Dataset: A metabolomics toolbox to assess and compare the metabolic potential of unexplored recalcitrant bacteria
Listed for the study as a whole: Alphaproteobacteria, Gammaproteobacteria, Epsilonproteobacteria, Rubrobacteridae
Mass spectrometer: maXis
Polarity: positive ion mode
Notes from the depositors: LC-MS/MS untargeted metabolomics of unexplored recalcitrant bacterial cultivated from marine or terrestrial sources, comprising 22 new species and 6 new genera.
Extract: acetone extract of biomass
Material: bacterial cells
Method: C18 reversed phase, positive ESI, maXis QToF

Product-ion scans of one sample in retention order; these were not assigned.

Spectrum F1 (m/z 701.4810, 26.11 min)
idx|m/z|Abundance
1|83.0856|1
2|283.2634|5
3|284.2671|1
4|309.2795|9
5|310.2834|2
6|666.4614|1
7|670.4614|1
8|670.9670|1
9|699.0005|1
10|699.4921|1
11|701.4807|100

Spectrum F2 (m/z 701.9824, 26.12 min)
idx|m/z|Abundance
1|69.0699|1
2|283.2631|3
3|284.2669|1
4|309.2788|9
5|310.2832|2
6|670.4622|2
7|670.9653|1
8|699.4904|1
9|700.4652|1
10|701.9828|100

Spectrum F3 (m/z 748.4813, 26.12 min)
idx|m/z|Abundance
1|714.4886|100
2|714.9905|80
3|715.4922|37
4|715.9936|12
5|716.4964|3

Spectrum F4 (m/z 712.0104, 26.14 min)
idx|m/z|Abundance
1|69.0698|4
2|81.0698|3
3|83.0855|3
4|309.2792|100
5|310.2825|22
6|712.0112|4

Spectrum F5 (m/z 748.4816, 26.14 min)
idx|m/z|Abundance
1|714.4890|100
2|714.9911|81
3|715.4927|37
4|715.9938|11
5|716.4966|3

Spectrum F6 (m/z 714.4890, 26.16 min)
idx|m/z|Abundance
1|69.0698|1
2|95.0857|1
3|309.2797|20
4|310.2831|6
5|311.2863|1
6|714.4894|100

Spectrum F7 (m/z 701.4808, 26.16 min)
idx|m/z|Abundance
1|283.2635|7
2|284.2671|1
3|309.2797|8
4|310.2828|2
5|699.4951|1
6|701.4814|100

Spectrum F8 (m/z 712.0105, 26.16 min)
idx|m/z|Abundance
1|69.0698|4
2|95.0856|3
3|309.2791|100
4|310.2827|24
5|712.0103|4

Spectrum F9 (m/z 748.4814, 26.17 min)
idx|m/z|Abundance
1|714.4889|100
2|714.9908|82
3|715.4926|36
4|715.9939|13

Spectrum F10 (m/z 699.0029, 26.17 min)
idx|m/z|Abundance
1|69.0698|5
2|81.0699|4
3|83.0853|4
4|95.0856|7
5|283.2636|100
6|284.2669|18
7|309.2795|79
8|310.2831|17
9|699.0020|7

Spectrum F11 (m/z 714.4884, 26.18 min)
idx|m/z|Abundance
1|69.0697|1
2|81.0697|1
3|83.0853|1
4|95.0858|1
5|309.2791|19
6|310.2827|5
7|311.2853|1
8|714.4880|100

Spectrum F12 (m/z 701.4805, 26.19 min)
idx|m/z|Abundance
1|283.2632|7
2|284.2669|2
3|309.2792|8
4|310.2823|2
5|699.4928|1
6|701.4802|100
